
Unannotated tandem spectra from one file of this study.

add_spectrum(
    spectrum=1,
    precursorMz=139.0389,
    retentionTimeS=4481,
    moz=np.array([121.028,121.031,121.039,121.085,121.104,129.862,129.873]),
    rel=np.array([999,846,219,71,57,99,46])
)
